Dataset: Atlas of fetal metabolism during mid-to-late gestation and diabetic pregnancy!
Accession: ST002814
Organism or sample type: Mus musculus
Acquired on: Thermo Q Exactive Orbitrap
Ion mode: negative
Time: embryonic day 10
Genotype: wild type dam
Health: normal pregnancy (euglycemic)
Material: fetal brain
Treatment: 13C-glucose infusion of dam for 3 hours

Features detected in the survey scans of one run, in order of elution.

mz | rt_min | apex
114.957 | 5.58 | 1.6e4
651.076 | 5.58 | 1.6e4
146.986 | 5.58 | 1.2e4
443.106 | 5.63 | 1.3e5
182.988 | 5.63 | 1.0e5
190.989 | 5.63 | 6.0e4
159.031 | 5.63 | 5.6e4
420.127 | 5.63 | 5.3e4
353.040 | 5.63 | 5.1e4
393.116 | 5.63 | 4.6e4
576.162 | 5.63 | 4.5e4
379.991 | 5.63 | 4.2e4
413.045 | 5.63 | 3.9e4
128.070 | 5.63 | 3.7e4
94.992 | 5.63 | 3.0e4
191.055 | 5.63 | 2.5e4
603.014 | 5.63 | 2.3e4
373.101 | 5.63 | 2.3e4
458.965 | 5.63 | 2.3e4
231.123 | 5.63 | 2.1e4
450.979 | 5.68 | 1.6e5
380.988 | 5.68 | 1.5e5
293.997 | 5.68 | 1.3e5
388.081 | 5.68 | 7.7e4
261.012 | 5.68 | 6.6e4
215.055 | 5.68 | 5.8e4
116.056 | 5.68 | 2.9e4
129.001 | 5.68 | 2.9e4
217.071 | 5.68 | 2.9e4
324.993 | 5.68 | 2.6e4
351.070 | 5.68 | 2.5e4
152.533 | 5.68 | 2.5e4
286.991 | 5.68 | 2.5e4
450.947 | 5.68 | 2.1e4
260.999 | 5.68 | 2.1e4
402.969 | 5.68 | 2.0e4
129.023 | 5.68 | 2.0e4
514.097 | 5.68 | 1.9e4
131.070 | 5.68 | 1.9e4
432.106 | 5.68 | 1.8e4
170.081 | 5.68 | 1.8e4
191.031 | 5.68 | 1.6e4
621.212 | 5.68 | 1.6e4
279.098 | 5.68 | 1.4e4
235.121 | 5.68 | 1.2e4
243.062 | 5.73 | 1.7e5
199.070 | 5.73 | 9.7e4
124.006 | 5.73 | 8.0e4
150.041 | 5.73 | 7.4e4
371.974 | 5.73 | 7.3e4
122.974 | 5.73 | 6.2e4
425.104 | 5.73 | 4.6e4
374.102 | 5.73 | 4.1e4
326.983 | 5.73 | 3.4e4
305.001 | 5.73 | 2.3e4
213.001 | 5.73 | 2.3e4
480.139 | 5.73 | 2.3e4
174.977 | 5.73 | 2.2e4
239.566 | 5.73 | 2.1e4
138.986 | 5.73 | 1.6e4
190.982 | 5.73 | 1.4e4
250.144 | 5.73 | 1.4e4
233.077 | 5.78 | 1.2e5
364.984 | 5.78 | 6.3e4
182.930 | 5.78 | 3.5e4
390.980 | 5.78 | 3.2e4
356.091 | 5.78 | 2.2e4
155.010 | 5.78 | 2.0e4
116.058 | 5.78 | 2.0e4
185.056 | 5.78 | 1.8e4
364.083 | 5.78 | 1.4e4
313.004 | 5.78 | 1.2e4
194.905 | 5.84 | 1.5e5
116.927 | 5.84 | 1.3e5
182.935 | 5.84 | 1.1e5
168.077 | 5.84 | 9.0e4
143.045 | 5.84 | 5.4e4
184.967 | 5.84 | 5.3e4
151.025 | 5.84 | 4.3e4
296.073 | 5.84 | 4.1e4
298.913 | 5.84 | 4.1e4
94.969 | 5.84 | 3.3e4
784.149 | 5.84 | 3.3e4
192.087 | 5.84 | 3.1e4
377.141 | 5.84 | 2.9e4
166.956 | 5.84 | 2.7e4
166.029 | 5.84 | 2.7e4
290.029 | 5.84 | 2.4e4
128.979 | 5.84 | 2.3e4
365.122 | 5.84 | 1.8e4
138.940 | 5.84 | 1.5e4
266.010 | 5.84 | 1.4e4
86.023 | 5.84 | 1.4e4
335.901 | 5.84 | 1.3e4
391.571 | 5.84 | 1.3e4
119.034 | 5.89 | 1.3e5
206.046 | 5.89 | 1.1e5
276.931 | 5.89 | 5.8e4
165.076 | 5.89 | 5.3e4
134.972 | 5.89 | 3.3e4
